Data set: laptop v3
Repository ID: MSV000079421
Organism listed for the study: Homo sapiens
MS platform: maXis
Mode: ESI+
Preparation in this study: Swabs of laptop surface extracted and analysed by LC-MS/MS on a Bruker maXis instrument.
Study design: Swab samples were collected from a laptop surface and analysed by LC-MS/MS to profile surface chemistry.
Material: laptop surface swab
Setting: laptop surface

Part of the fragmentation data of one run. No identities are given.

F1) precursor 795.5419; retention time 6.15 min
66.8856:2 111.0861:2 135.0775:3 211.1492:2 213.1296:2 227.1276:2 277.2298:2 323.0491:2 337.2733:2 343.2780:2 349.2241:2 499.3165:2 538.3484:2 667.0220:2 731.4163:3 743.4810:2 792.4785:2 795.5417:100

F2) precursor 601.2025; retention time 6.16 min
105.0364:5 149.0603:3 171.0396:3 185.0524:3 232.9272:3 233.0779:42 234.0815:6 243.1004:3 261.1168:3 366.1428:3 381.0918:27 382.0990:7 479.1686:22 480.1714:13 531.3882:3 599.3453:5 599.3522:4 601.2031:100

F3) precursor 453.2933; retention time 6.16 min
107.0965:1 178.9614:1 184.0783:1 187.1505:1 201.8798:1 253.0207:2 258.2123:2 293.0811:1 309.9852:1 346.1949:1 349.2466:1 385.2665:1 412.1676:1 450.2781:2 450.7755:2 451.2549:1 451.3020:2 453.2928:100

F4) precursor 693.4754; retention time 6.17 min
171.0994:2 184.0728:11 185.0763:3 275.1975:2 319.1902:2 341.2071:3 349.1979:3 395.1673:2 489.2966:2 493.2612:2 500.2904:2 519.3366:3 605.3884:2 633.3875:2 657.2086:2 679.4362:2 691.4191:6 693.4745:100

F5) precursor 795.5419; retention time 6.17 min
109.1030:2 187.1233:2 223.0973:2 264.2383:2 276.8262:2 302.1717:2 399.2152:2 440.2351:2 453.3361:2 482.2559:2 487.3064:2 605.3835:2 711.4271:2 791.4334:2 792.4537:2 793.4101:2 793.4575:4 795.5417:100

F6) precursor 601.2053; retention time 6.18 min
105.0336:8 159.0789:4 163.0746:4 171.0364:5 223.2638:4 227.1251:6 233.0777:46 234.0831:12 248.1390:4 291.7452:4 381.0945:60 382.1002:10 415.2327:5 479.1687:33 480.1727:13 497.3155:6 599.3572:5 601.2020:100

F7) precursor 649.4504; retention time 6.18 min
107.0514:1 107.0864:2 125.0959:3 149.0648:2 149.1264:2 185.0755:2 229.1224:1 242.0716:1 267.1517:2 338.2134:1 365.1352:5 421.2619:3 509.3085:2 635.4120:1 645.9313:1 646.4044:1 647.4119:3 649.4495:100

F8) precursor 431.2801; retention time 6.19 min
82.9650:2 111.0477:2 121.1005:2 126.1211:2 149.1361:2 177.1138:2 179.0670:2 201.1293:2 227.1829:2 237.1590:2 311.2930:3 312.2928:2 346.2289:2 411.3694:3 428.3622:2 429.3179:9 429.3713:2 431.2806:100

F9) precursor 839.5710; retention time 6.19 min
135.0755:1 159.1206:1 171.0598:1 184.0734:1 234.1096:1 247.1533:1 261.0258:1 293.2007:2 294.2333:1 409.1605:1 497.3911:1 501.2925:1 504.2799:1 529.3211:2 587.3688:1 637.4085:1 836.5388:1 839.5705:100

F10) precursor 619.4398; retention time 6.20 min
101.0700:1 183.1033:1 185.0052:1 193.1198:1 269.1324:1 301.1983:1 319.2350:2 323.1826:1 362.2007:1 491.2723:1 561.3801:1 585.3725:1 589.8148:1 603.3773:1 611.7665:1 617.3710:1 617.4123:3 619.4382:100

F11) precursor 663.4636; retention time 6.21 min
145.0977:1 184.0745:2 203.1506:1 211.1467:1 249.1485:1 363.1776:1 365.1373:2 366.1271:1 427.1417:1 495.1759:1 499.0597:1 605.4300:1 629.4243:1 629.9048:1 660.4109:1 661.4044:2 661.4596:2 663.4655:100

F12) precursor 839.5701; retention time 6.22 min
109.1000:3 121.0654:1 155.0647:2 173.1283:2 184.0728:2 241.2152:2 248.1890:2 271.1259:2 307.1457:1 315.1902:2 337.1840:1 447.2350:2 620.6017:2 776.9359:2 835.5545:2 837.4825:2 837.5442:3 839.5682:100

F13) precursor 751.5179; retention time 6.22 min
107.0658:1 160.0894:1 194.1241:1 211.0917:1 237.1132:1 243.1232:1 305.1162:1 321.2382:1 523.3666:1 524.3557:1 524.3881:1 565.3759:1 705.3732:1 747.4122:1 748.4340:1 748.4760:1 749.4445:1 751.5188:100

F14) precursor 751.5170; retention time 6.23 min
154.0954:1 183.1151:1 479.2474:1 523.3642:1 524.3555:1 565.3716:1 595.3368:1 747.4197:1 749.4341:1 749.4786:1 751.5175:100

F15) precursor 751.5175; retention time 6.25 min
109.1039:1 171.0985:1 174.1291:1 209.1183:1 211.0973:1 277.2036:1 377.2436:1 428.1448:1 523.3630:1 547.3741:1 563.3602:1 708.4125:1 731.4268:1 736.9139:1 747.4103:1 748.4391:1 749.4370:2 751.5155:100

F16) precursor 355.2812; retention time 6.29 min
128.9911:12 149.0913:12 165.0280:11 168.1437:13 179.0706:16 179.0999:14 183.1273:11 193.0948:10 194.1712:13 203.1789:10 217.1057:10 263.9509:10 296.9955:11 334.1660:13 335.3153:14 340.3594:12 353.2644:14 355.2810:100

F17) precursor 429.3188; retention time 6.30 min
119.0849:1 121.1025:1 133.1158:1 149.0961:1 157.1267:1 159.1296:1 164.1478:1 165.9411:1 168.0405:1 201.9760:1 209.1661:1 231.0253:1 259.1111:1 283.0980:1 284.1830:1 301.1357:1 422.6737:1 429.3174:100

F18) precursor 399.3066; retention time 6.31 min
104.0482:3 105.0710:2 107.0850:5 126.1432:2 135.9063:3 163.0770:4 185.1510:2 187.1427:2 203.1675:2 209.1747:2 211.9476:2 232.2267:2 301.1047:2 333.1921:2 341.2576:2 397.2313:2 397.3086:4 399.3070:100

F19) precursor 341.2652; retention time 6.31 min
80.9880:8 105.0359:20 105.0690:6 147.0949:7 148.0273:7 151.0498:6 151.1378:6 153.0260:7 159.1045:8 161.0619:6 163.0758:6 173.1229:6 215.1324:7 241.1100:6 312.1633:7 327.7016:8 330.2154:8 341.2658:100

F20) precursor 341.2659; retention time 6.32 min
55.9517:3 84.0971:3 101.0759:4 105.0332:16 105.0689:4 119.0824:4 163.0753:5 165.0202:4 177.1227:4 180.2192:4 189.9657:4 231.1038:4 235.9994:4 249.7293:3 251.0571:4 286.0868:3 295.2502:4 341.2659:100

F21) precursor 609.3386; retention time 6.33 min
133.1078:4 141.0730:5 161.0983:5 269.0145:5 283.1179:7 291.1642:5 297.2363:5 325.1994:19 333.2032:6 334.2784:5 365.1263:5 367.2624:8 421.2928:5 448.2865:4 498.3708:5 606.4139:7 607.3823:6 609.3375:100

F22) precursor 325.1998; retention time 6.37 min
98.9778:12 111.0799:9 131.0453:9 150.0300:10 165.0254:14 167.0316:7 167.0753:9 173.1334:11 184.1135:13 189.1772:11 203.0060:11 209.0626:12 227.0769:8 239.0550:11 251.0635:8 269.1336:24 296.1359:8 325.1983:100

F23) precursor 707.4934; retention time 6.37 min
149.1326:1 175.0764:2 184.0713:2 222.1477:1 325.2003:2 355.2842:3 365.1343:4 365.2722:1 409.1763:2 449.3062:1 463.3062:2 511.2784:2 519.3238:2 520.3287:1 548.4542:1 705.4175:2 705.4545:2 707.4914:100

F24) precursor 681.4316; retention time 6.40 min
108.0515:11 184.0689:12 209.0714:19 337.1021:12 365.1383:18 383.1936:14 385.1791:14 407.1930:11 479.3346:14 493.3270:14 539.2952:11 677.4748:13 678.3102:15 678.4086:22 678.4786:45 679.3378:11 679.4328:89 681.4331:100

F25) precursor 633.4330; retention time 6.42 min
116.0252:10 159.0768:9 173.0906:15 193.1830:10 263.1306:13 280.1501:9 307.1487:14 317.0797:10 317.1692:32 318.1758:12 333.2284:11 349.2316:12 351.2001:11 354.7006:9 363.2703:10 630.3940:10 631.4047:26 633.4259:100

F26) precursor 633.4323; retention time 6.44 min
105.0711:17 145.0737:16 167.0600:16 223.0721:16 267.1493:17 317.1710:29 319.1850:22 321.2175:16 336.1903:16 355.2995:19 357.1998:16 360.2240:17 493.2839:16 516.3948:16 601.4228:16 619.4581:17 631.4120:35 633.4326:100

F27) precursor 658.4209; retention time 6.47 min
125.0960:16 133.1010:19 167.1036:18 201.1599:11 311.2532:15 351.2388:13 366.1378:16 387.2453:16 473.3478:12 474.3610:12 483.3622:16 599.2632:12 655.3107:15 655.4216:27 655.5291:12 656.4025:19 656.4400:22 658.4190:100

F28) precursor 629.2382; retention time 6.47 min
105.0312:14 151.1088:14 171.1129:14 173.1301:15 187.1101:14 261.1098:45 312.2728:13 317.1750:24 331.1841:15 355.2861:18 409.1225:22 410.1189:28 507.2003:13 507.2452:13 514.3685:14 626.3947:19 627.4086:22 629.2379:100

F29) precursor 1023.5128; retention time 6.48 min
75.9837:4 120.0872:3 128.0645:4 153.0925:4 185.0810:3 249.1548:3 276.8595:3 333.1780:3 351.2528:4 364.2659:3 418.2336:4 548.2634:6 623.2961:4 677.3502:4 1020.5938:3 1020.6434:4 1021.6418:3 1023.5073:100

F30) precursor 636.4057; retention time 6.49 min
124.0526:14 201.1574:14 279.1422:15 279.1771:17 311.2515:14 317.1711:21 339.2455:17 348.1887:14 451.3115:15 453.3199:15 560.3008:14 577.2973:17 633.3173:29 633.3718:18 633.4308:64 634.3396:15 634.4261:57 636.4065:100

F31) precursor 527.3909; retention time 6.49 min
105.0682:57 116.8493:32 121.1026:95 141.0769:33 147.1203:33 153.0925:35 159.1155:34 187.1135:54 189.1665:63 200.1533:31 219.0909:33 237.1609:35 259.1656:38 317.2126:33 441.6845:34 524.3337:55 525.3589:49 527.3926:100

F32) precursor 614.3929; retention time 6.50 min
149.0953:5 163.1585:5 189.0863:5 245.1533:5 277.2037:5 285.1460:5 311.2495:9 365.1416:12 424.3271:7 551.3351:6 567.5623:5 599.4066:6 610.8759:6 611.3738:7 611.4370:6 612.3445:5 612.4032:9 614.3930:100

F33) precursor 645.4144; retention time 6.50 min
126.9643:20 142.1000:20 147.1228:26 189.1591:25 214.1420:21 228.1239:23 247.1360:20 265.1427:22 285.2468:25 325.0614:21 333.1671:28 355.2856:40 419.2201:27 433.2168:23 439.3543:23 623.3837:22 643.3999:37 645.4050:100

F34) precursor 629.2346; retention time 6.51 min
183.1110:9 189.0170:9 227.1433:7 261.1102:49 287.0935:10 311.2597:7 317.1730:17 338.1077:10 382.3563:9 388.2479:13 409.1238:17 410.1314:9 507.1912:12 508.1919:18 592.3756:9 592.8929:10 627.3843:9 629.2356:100

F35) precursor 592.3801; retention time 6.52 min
151.1173:4 177.1226:6 240.1290:4 277.1803:5 301.1942:4 347.2576:8 421.2465:4 545.3567:4 551.3322:23 552.3298:12 552.4000:4 553.3599:4 554.3450:4 573.3693:5 589.3086:5 589.3828:9 590.3871:7 592.3792:100

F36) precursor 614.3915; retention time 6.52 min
111.0819:21 147.1133:26 232.1811:21 285.1826:28 311.2586:26 317.1719:28 325.6528:23 333.1953:31 337.0983:22 388.2502:22 419.3318:33 595.3842:31 611.3867:46 612.3525:22 612.3888:23 612.4342:33 612.6264:23 614.3931:100

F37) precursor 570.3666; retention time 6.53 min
147.1202:3 184.1674:3 199.1177:3 268.2079:3 295.2297:4 371.2226:3 378.1261:3 390.2315:4 411.2679:4 412.3211:3 527.3304:3 550.3370:3 567.3713:8 568.3191:4 568.3666:5 568.3774:4 568.4433:3 570.3637:100

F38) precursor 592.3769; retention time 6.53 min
208.0632:9 226.1160:8 233.1154:8 246.1442:12 265.1312:10 267.1165:12 311.2547:25 493.3078:9 551.3317:18 552.3354:11 553.3483:22 575.3873:11 589.3828:33 589.4598:15 590.3277:18 590.3755:33 590.4297:26 592.3766:100

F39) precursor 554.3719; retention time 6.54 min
131.0885:9 135.1169:9 149.0597:11 154.8715:9 163.1201:10 171.1045:10 181.0477:11 227.1295:12 293.2071:9 302.2053:26 321.1864:11 383.3253:10 493.3474:10 508.4181:9 535.3942:10 551.3419:19 552.3511:20 554.3658:100

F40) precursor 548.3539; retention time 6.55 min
109.1021:2 137.0962:2 201.1522:2 203.0831:2 249.1147:3 260.7757:2 271.1772:2 282.2930:2 303.1448:2 311.2599:2 417.2632:3 435.2815:3 450.8092:2 516.3462:3 545.3396:8 545.6419:2 546.3524:9 548.3547:100

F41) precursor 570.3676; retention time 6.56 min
123.1247:7 157.0997:7 193.1217:7 246.0919:7 257.0800:7 265.1094:7 277.1283:8 279.1194:8 335.2655:8 363.2405:8 381.2930:7 413.7733:8 434.3485:8 439.2442:7 455.2957:7 482.7903:8 568.3903:9 570.3652:100

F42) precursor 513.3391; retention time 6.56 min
89.9944:5 109.0629:5 135.1173:6 139.0754:5 168.1183:6 170.1302:5 173.0554:5 177.1206:6 217.0828:6 221.1300:6 255.1801:5 324.6643:5 333.1897:6 385.3076:7 411.3337:5 439.2525:5 499.5718:6 513.3417:100

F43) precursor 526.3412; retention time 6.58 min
55.9012:3 97.1015:3 125.0989:3 159.1143:2 191.1860:2 199.1470:3 227.1261:3 245.1481:3 369.7021:2 383.1585:2 383.3142:4 389.3097:3 437.0916:3 483.3773:3 495.3242:2 523.3708:3 524.3414:5 526.3403:100

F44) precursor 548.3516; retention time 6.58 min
109.0993:5 150.1374:5 171.1040:5 249.1079:6 267.1175:6 271.0901:5 277.1729:7 290.2392:7 308.2552:5 337.2689:5 342.2922:5 384.8770:6 435.3265:7 447.2606:6 480.2893:8 545.3467:20 546.3453:38 548.3572:100

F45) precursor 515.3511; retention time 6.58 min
116.0898:7 151.0769:7 161.0949:8 201.1576:10 217.1176:9 244.9543:8 285.2370:9 289.1629:9 373.2665:8 377.2113:10 409.3352:7 454.3027:8 473.2992:8 475.3144:7 497.3659:7 513.3437:73 513.7957:7 515.3582:100

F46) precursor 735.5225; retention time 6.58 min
125.0981:4 143.1120:4 184.0652:6 227.1274:6 305.1349:4 417.2199:5 435.2269:5 437.2231:7 443.3791:5 547.3701:5 717.4587:6 727.3647:4 731.4846:5 732.4336:9 732.6848:4 733.4224:6 733.4672:14 735.5216:100

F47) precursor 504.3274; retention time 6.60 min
97.9636:2 132.9805:2 150.0836:2 166.0847:2 191.0939:2 191.1297:2 233.1167:3 267.1557:2 275.1525:2 293.2060:2 304.1871:2 331.1942:2 399.4818:2 485.3331:2 494.8174:2 502.3104:3 502.3629:3 504.3274:100

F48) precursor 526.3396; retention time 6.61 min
109.1000:16 153.1319:12 153.9006:13 190.1276:12 191.1796:17 203.1434:11 203.1757:17 223.1270:11 245.1440:11 261.0963:11 350.6754:15 387.3070:12 451.3175:12 467.3182:11 523.3215:14 523.3602:15 524.3704:17 526.3398:100

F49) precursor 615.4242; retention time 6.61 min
54.9906:17 95.9741:14 119.0847:13 123.0404:17 138.8289:14 164.1122:13 177.0778:13 195.1783:14 249.1422:15 305.1890:18 317.1732:13 427.3568:15 440.3649:14 473.2680:15 517.2988:15 522.3494:13 613.3886:26 615.4227:100

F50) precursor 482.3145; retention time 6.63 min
95.0850:3 121.1032:2 123.1208:3 128.9799:2 135.1275:2 171.1118:3 187.1466:3 197.0787:2 201.1593:2 215.1799:2 227.1282:2 249.1802:3 251.1616:4 335.0248:3 477.0873:2 479.3370:5 480.3380:4 482.3137:100

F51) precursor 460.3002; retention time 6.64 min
90.8960:2 108.9066:3 131.0883:2 139.0771:2 150.1296:2 165.0455:2 197.1385:2 227.1334:2 235.1689:2 286.0863:3 295.1883:3 322.6666:3 333.2063:3 400.3358:2 441.3217:4 457.3512:3 458.2581:3 460.3007:100

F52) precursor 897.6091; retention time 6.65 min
104.8732:2 131.0872:2 133.1086:2 135.0820:2 149.0959:2 159.1218:2 171.1477:2 268.1538:2 292.1962:3 427.1927:2 568.3049:2 751.3905:2 893.5509:4 893.6234:2 894.5440:3 895.5243:5 895.5726:4 897.6108:100

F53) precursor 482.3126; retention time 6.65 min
151.0618:8 154.0211:8 201.1613:10 234.1332:7 235.2116:8 255.1504:8 256.1837:8 267.1811:8 318.1745:8 406.8032:7 425.3057:8 443.3148:8 450.3639:8 479.3366:12 479.3773:10 480.3168:8 480.3685:12 482.3122:100

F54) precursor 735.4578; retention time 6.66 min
88.0260:50 121.1023:82 171.0983:100 180.1015:50 198.0973:50 211.0911:66 249.1135:71 321.2230:59 333.1700:51 417.2263:63 437.2098:55 463.2253:59 533.3445:60 547.3593:71 692.4185:70 717.4612:67 732.4714:55 733.4603:69

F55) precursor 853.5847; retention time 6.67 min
125.0979:2 177.1491:2 178.9960:2 231.0977:1 288.1455:1 333.1560:1 391.2091:2 545.3635:1 647.3917:1 658.4276:2 663.3812:1 663.4187:1 775.7272:1 823.0840:1 851.4610:1 851.5228:3 851.5930:3 853.5851:100

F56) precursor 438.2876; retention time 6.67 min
93.0684:4 111.0841:3 116.0789:3 119.0851:3 142.9331:3 169.0430:5 179.0918:3 195.0115:4 203.0399:3 259.1718:3 309.7787:3 313.7285:4 319.9865:3 377.8091:3 417.3513:4 435.2823:4 436.3014:8 438.2873:100

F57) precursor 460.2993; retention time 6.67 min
151.1598:10 153.0850:14 161.0896:9 188.1529:8 208.9906:8 233.1245:9 238.1733:8 243.7230:11 261.1186:10 299.2751:10 304.1938:8 329.2404:8 370.1719:8 397.3461:8 415.3490:15 415.3746:12 457.2968:14 460.2983:100

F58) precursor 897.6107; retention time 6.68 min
81.0900:8 135.0753:13 138.0941:9 184.0945:11 191.1020:9 220.9312:8 227.1217:16 277.2168:10 333.2048:10 366.2266:11 397.1985:10 415.3874:9 423.2297:9 893.5844:10 893.5937:13 893.6188:9 894.6219:8 897.6108:100

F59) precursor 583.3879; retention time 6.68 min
111.0776:6 168.1126:6 169.1378:6 179.1450:6 233.0789:6 293.2752:6 307.1576:6 318.1715:6 379.3373:8 425.3463:6 445.2813:6 482.3214:6 514.8364:6 567.3512:6 568.6567:6 581.3361:10 581.3687:16 583.3894:100

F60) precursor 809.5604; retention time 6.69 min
45.0444:1 139.0752:1 160.1675:1 163.1102:1 184.0732:5 185.0972:1 186.1918:1 243.1774:1 279.1366:1 335.0575:1 339.1735:1 365.1255:1 541.3206:1 571.2211:1 635.4120:1 782.9896:1 807.5109:2 809.5593:100

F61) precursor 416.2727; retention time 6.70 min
107.0863:23 131.0796:13 133.1045:16 172.1147:14 185.1324:14 199.1713:12 250.8560:15 298.2583:15 305.2044:13 319.2370:16 325.1943:13 354.0351:14 365.3240:14 368.2392:12 409.8946:14 414.3213:17 414.3697:13 416.2743:100

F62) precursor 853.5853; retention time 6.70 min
209.1060:7 215.1414:8 251.1395:7 253.1983:8 297.1329:8 302.1515:8 355.2034:8 411.1678:8 435.3472:8 509.3699:10 603.4633:7 663.4032:9 683.7411:8 797.9728:8 850.5667:7 851.5074:22 851.5922:12 853.5820:100

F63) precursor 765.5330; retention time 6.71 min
109.1042:1 124.0704:1 163.1133:1 212.1215:1 227.1250:1 399.3428:1 404.3094:1 424.2494:1 499.4063:1 503.8402:1 641.3732:1 705.4149:1 756.9844:1 761.4750:1 762.5163:1 762.9761:1 763.4799:1 765.5331:100

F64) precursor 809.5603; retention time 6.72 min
181.1053:3 184.0721:16 193.1584:3 227.1353:5 234.1460:3 237.2272:4 273.1006:3 291.2121:3 349.1950:3 365.1481:4 398.3460:3 483.3706:4 493.3228:5 495.2865:4 806.5584:5 807.4860:5 807.5305:6 809.5560:100

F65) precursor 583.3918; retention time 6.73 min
128.0376:5 182.1251:5 186.1265:5 244.1750:5 267.1606:8 270.1314:5 301.1187:5 317.1593:5 325.2712:5 369.2356:6 389.2780:5 530.4155:6 580.4196:5 581.3553:15 581.3924:11 581.4390:12 581.4794:6 583.3895:100

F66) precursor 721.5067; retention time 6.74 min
135.1193:1 149.1301:1 161.1023:1 187.0119:1 211.0945:1 234.0698:1 267.1165:1 278.2939:1 308.7402:1 345.2043:1 465.3348:1 467.3254:1 493.3320:1 607.3914:1 701.3911:1 718.4620:1 719.4307:3 721.5065:100

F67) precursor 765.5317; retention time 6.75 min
107.0834:2 109.0625:3 121.0979:2 149.0937:2 175.1156:2 199.0934:2 213.1189:3 247.0967:2 317.2076:2 363.2179:2 419.2385:3 454.2682:2 465.3377:2 565.3498:2 762.4930:2 763.4716:6 763.5046:6 765.5288:100

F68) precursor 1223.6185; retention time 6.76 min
123.0425:7 205.1165:4 217.1408:4 256.1746:4 272.1154:4 291.1827:4 338.1288:4 353.1821:4 357.1432:4 435.2453:4 547.2347:4 562.3676:4 617.3762:4 631.4165:7 715.4588:4 723.4487:4 789.5347:4 1223.6208:100

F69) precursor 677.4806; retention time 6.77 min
145.1048:1 227.1578:1 261.9323:1 317.1701:1 337.2372:1 345.2001:1 349.1997:1 349.2719:1 353.2623:1 366.1284:1 409.2461:1 425.2468:1 613.4034:1 673.4578:1 674.3975:1 675.4349:1 675.4681:1 677.4806:100

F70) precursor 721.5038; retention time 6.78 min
99.0806:4 108.0845:4 157.0893:4 171.0991:4 222.0944:4 224.1349:4 356.3582:4 393.2570:6 395.2497:4 521.2816:4 535.3680:5 559.3282:4 576.3200:4 702.4130:4 718.4252:4 718.4942:4 719.4495:16 721.5041:100

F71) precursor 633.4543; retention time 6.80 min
149.0914:1 225.2201:1 299.2018:1 301.1400:1 304.2614:1 333.1597:1 334.1713:1 337.1061:1 353.2699:1 354.2711:1 631.4169:2 633.4547:100

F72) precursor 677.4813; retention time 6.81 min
105.0732:7 211.0973:5 276.0827:5 339.2380:5 345.2021:11 349.2683:6 350.7650:5 353.2136:6 353.2712:8 365.2058:5 377.2267:6 393.2310:5 401.2606:5 477.3303:7 493.3349:9 674.4440:7 675.4668:12 677.4781:100

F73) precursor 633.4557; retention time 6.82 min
107.0844:4 149.0599:3 171.1092:2 223.1360:3 263.2634:2 267.1519:3 269.1324:3 304.2576:4 317.1812:4 333.1648:4 352.1145:2 353.2650:3 463.2853:3 576.3845:3 630.7204:3 631.4186:6 631.5096:3 633.4539:100

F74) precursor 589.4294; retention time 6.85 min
91.9611:1 111.0508:1 155.0921:1 208.0980:1 291.1614:2 296.1569:1 317.1681:4 368.4034:1 399.3630:1 411.3629:3 412.3608:3 413.3764:2 446.2645:1 480.0105:1 495.5967:1 569.4186:1 587.3890:1 589.4293:100
